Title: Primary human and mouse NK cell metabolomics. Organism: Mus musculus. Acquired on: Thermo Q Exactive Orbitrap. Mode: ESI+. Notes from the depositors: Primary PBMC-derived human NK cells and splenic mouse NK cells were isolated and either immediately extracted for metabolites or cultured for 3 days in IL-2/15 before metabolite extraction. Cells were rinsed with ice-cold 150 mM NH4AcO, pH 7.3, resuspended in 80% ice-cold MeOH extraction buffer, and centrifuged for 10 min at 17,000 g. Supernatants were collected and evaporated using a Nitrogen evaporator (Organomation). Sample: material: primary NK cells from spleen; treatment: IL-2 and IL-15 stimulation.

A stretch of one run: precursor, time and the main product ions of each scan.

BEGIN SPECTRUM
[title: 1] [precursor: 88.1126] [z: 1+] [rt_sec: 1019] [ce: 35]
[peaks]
70.066 <1.000>
88.113 <0.820>
END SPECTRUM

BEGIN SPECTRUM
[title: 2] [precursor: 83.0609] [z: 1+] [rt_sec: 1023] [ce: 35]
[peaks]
50.991 <0.044>
66.422 <0.050>
66.996 <0.050>
67.824 <0.050>
72.590 <0.061>
83.061 <1.000>
END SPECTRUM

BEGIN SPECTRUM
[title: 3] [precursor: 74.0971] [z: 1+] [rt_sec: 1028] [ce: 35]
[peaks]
74.061 <0.020>
74.097 <1.000>
END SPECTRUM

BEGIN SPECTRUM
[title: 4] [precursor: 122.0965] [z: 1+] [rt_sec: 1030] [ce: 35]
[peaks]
79.055 <0.009>
122.097 <1.000>
END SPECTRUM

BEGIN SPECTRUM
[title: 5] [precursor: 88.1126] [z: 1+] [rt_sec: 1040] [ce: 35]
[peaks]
70.066 <1.000>
88.113 <0.646>
END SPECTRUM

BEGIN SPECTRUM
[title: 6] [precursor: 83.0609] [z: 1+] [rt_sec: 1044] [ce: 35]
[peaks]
51.188 <0.045>
57.083 <0.044>
58.665 <0.049>
69.752 <0.053>
81.058 <0.057>
83.061 <1.000>
END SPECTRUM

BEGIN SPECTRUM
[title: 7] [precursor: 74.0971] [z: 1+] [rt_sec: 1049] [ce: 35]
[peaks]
74.061 <0.017>
74.097 <1.000>
END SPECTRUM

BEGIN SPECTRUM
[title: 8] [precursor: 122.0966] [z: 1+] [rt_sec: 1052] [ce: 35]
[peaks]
79.055 <0.008>
122.097 <1.000>
END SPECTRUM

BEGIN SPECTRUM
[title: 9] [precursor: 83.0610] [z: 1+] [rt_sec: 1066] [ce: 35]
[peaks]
57.893 <0.074>
63.005 <0.074>
68.990 <0.076>
76.944 <0.080>
83.061 <1.000>
END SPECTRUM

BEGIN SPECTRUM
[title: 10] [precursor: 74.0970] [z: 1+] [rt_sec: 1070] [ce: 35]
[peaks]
74.061 <0.026>
74.097 <1.000>
END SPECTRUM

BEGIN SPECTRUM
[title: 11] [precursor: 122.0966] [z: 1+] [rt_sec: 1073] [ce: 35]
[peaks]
79.055 <0.008>
122.097 <1.000>
END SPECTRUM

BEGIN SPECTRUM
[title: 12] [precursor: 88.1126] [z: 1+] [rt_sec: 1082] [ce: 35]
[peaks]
70.066 <1.000>
88.113 <0.647>
END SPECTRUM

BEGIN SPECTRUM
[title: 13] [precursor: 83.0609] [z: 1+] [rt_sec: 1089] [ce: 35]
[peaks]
62.370 <0.056>
83.061 <1.000>
END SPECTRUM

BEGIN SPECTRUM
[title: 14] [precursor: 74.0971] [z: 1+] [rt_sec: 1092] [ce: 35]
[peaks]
74.061 <0.027>
74.097 <1.000>
END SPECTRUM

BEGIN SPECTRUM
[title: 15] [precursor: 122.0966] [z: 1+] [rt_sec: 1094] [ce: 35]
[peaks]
79.055 <0.007>
122.097 <1.000>
END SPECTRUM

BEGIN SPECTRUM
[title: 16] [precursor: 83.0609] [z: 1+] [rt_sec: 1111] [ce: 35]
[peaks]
50.886 <0.048>
55.358 <0.050>
83.061 <1.000>
END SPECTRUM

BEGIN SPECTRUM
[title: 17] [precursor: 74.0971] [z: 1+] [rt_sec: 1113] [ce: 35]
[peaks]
74.061 <0.024>
74.097 <1.000>
END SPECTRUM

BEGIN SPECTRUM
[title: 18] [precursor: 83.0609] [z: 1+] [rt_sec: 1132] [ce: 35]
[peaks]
50.500 <0.059>
61.999 <0.062>
73.414 <0.072>
83.061 <1.000>
END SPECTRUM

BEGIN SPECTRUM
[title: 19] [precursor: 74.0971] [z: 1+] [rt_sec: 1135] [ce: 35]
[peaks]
74.061 <0.027>
74.097 <1.000>
END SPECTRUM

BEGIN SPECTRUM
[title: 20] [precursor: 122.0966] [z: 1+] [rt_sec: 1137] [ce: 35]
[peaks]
79.055 <0.008>
122.097 <1.000>
END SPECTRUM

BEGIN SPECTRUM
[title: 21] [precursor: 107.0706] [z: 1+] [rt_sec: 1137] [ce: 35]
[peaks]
68.390 <1.000>
86.981 <0.944>
90.961 <0.919>
END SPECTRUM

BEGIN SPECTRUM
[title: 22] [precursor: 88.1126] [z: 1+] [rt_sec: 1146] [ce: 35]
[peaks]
70.066 <1.000>
88.113 <0.712>
END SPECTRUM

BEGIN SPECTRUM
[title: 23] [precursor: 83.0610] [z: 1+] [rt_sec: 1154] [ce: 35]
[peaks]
50.398 <0.063>
50.761 <0.071>
64.252 <0.072>
64.512 <0.087>
74.319 <0.069>
83.061 <1.000>
END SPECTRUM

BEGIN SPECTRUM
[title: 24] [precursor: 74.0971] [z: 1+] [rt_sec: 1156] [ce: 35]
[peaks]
74.061 <0.026>
74.097 <1.000>
END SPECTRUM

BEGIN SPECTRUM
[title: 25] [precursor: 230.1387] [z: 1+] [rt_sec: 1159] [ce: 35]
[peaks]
52.513 <0.528>
62.270 <0.524>
67.706 <0.616>
67.717 <0.491>
91.133 <0.709>
107.452 <0.526>
111.081 <0.742>
114.532 <0.569>
165.859 <0.572>
230.139 <1.000>
END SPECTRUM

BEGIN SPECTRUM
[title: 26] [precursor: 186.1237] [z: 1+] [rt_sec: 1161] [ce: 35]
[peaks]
69.625 <0.011>
74.267 <0.011>
88.400 <0.011>
91.132 <0.018>
100.076 <0.012>
110.594 <0.013>
140.118 <0.023>
186.124 <1.000>
END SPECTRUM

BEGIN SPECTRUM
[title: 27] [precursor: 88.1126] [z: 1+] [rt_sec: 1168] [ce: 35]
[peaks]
55.084 <0.041>
70.066 <1.000>
88.113 <0.690>
END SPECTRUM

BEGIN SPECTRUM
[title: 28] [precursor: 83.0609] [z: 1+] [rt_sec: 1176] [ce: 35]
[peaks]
52.931 <0.061>
55.819 <0.057>
59.720 <0.057>
67.512 <0.060>
73.749 <0.065>
83.061 <1.000>
END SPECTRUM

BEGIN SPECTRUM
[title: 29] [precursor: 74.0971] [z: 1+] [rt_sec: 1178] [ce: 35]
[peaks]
74.061 <0.029>
74.097 <1.000>
END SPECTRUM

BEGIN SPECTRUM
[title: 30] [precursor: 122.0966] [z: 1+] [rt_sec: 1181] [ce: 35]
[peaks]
79.055 <0.008>
122.097 <1.000>
END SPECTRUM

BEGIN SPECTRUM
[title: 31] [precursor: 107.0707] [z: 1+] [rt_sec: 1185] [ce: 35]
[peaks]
61.181 <0.983>
68.073 <1.000>
71.603 <0.948>
END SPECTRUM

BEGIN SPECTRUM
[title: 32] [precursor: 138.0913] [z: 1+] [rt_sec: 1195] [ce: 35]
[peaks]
96.958 <0.025>
121.089 <0.040>
138.092 <1.000>
END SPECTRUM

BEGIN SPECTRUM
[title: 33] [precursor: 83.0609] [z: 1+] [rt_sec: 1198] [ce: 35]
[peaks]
52.020 <0.067>
57.994 <0.070>
67.901 <0.064>
83.061 <1.000>
END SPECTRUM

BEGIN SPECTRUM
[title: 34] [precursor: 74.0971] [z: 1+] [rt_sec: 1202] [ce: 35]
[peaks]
74.061 <0.029>
74.097 <1.000>
END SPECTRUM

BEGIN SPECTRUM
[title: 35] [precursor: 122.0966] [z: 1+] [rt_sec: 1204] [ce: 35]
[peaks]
79.055 <0.007>
122.097 <1.000>
END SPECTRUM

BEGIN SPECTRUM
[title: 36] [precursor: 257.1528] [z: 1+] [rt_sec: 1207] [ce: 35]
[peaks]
72.081 <0.011>
90.092 <0.021>
194.118 <0.012>
212.095 <1.000>
END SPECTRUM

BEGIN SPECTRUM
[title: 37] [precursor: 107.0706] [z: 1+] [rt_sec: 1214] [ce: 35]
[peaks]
70.202 <1.000>
71.192 <0.866>
END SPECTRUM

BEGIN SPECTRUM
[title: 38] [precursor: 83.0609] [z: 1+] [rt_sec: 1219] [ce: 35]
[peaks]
51.531 <0.070>
56.050 <0.067>
77.125 <0.074>
80.523 <0.071>
83.061 <1.000>
END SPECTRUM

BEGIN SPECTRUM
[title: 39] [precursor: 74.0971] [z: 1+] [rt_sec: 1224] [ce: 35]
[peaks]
74.061 <0.027>
74.097 <1.000>
END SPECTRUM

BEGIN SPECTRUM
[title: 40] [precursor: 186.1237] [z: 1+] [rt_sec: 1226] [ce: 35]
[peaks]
74.021 <0.010>
110.061 <0.030>
140.118 <0.038>
186.124 <1.000>
END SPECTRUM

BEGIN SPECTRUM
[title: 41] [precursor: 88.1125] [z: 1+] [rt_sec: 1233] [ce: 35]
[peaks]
70.066 <1.000>
88.113 <0.709>
END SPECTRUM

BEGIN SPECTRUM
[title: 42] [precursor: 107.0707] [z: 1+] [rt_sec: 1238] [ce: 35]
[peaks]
71.332 <0.821>
71.396 <0.842>
87.460 <0.758>
89.928 <1.000>
90.492 <0.794>
END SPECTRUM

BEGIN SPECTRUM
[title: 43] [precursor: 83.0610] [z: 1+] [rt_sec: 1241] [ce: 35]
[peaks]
71.459 <0.069>
83.061 <1.000>
END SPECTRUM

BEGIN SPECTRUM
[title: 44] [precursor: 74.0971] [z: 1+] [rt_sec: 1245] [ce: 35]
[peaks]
74.061 <0.031>
74.097 <1.000>
END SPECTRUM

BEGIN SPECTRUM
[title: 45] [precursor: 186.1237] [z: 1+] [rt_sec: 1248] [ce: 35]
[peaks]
76.992 <0.009>
110.061 <0.013>
123.117 <0.011>
140.119 <0.024>
186.124 <1.000>
END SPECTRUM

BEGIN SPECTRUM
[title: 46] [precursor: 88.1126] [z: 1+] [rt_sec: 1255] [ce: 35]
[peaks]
70.066 <1.000>
78.955 <0.058>
88.113 <0.697>
END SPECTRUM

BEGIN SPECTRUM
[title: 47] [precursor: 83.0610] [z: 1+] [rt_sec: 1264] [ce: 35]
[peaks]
54.446 <0.071>
58.388 <0.065>
75.815 <0.068>
83.061 <1.000>
END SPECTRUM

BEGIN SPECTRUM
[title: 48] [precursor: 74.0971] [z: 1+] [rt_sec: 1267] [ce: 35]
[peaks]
74.061 <0.037>
74.097 <1.000>
END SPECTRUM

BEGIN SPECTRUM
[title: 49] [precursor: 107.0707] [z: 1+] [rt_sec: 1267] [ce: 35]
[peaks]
50.252 <0.662>
58.237 <0.614>
82.696 <0.812>
91.130 <1.000>
96.770 <0.705>
100.349 <0.767>
END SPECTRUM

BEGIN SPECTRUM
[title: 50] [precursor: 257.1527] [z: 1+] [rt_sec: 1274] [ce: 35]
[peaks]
72.082 <0.016>
90.092 <0.019>
212.095 <1.000>
212.140 <0.010>
END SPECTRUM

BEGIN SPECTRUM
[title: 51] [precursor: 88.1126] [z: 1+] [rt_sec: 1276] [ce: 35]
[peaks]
70.066 <1.000>
82.993 <0.082>
88.113 <0.781>
END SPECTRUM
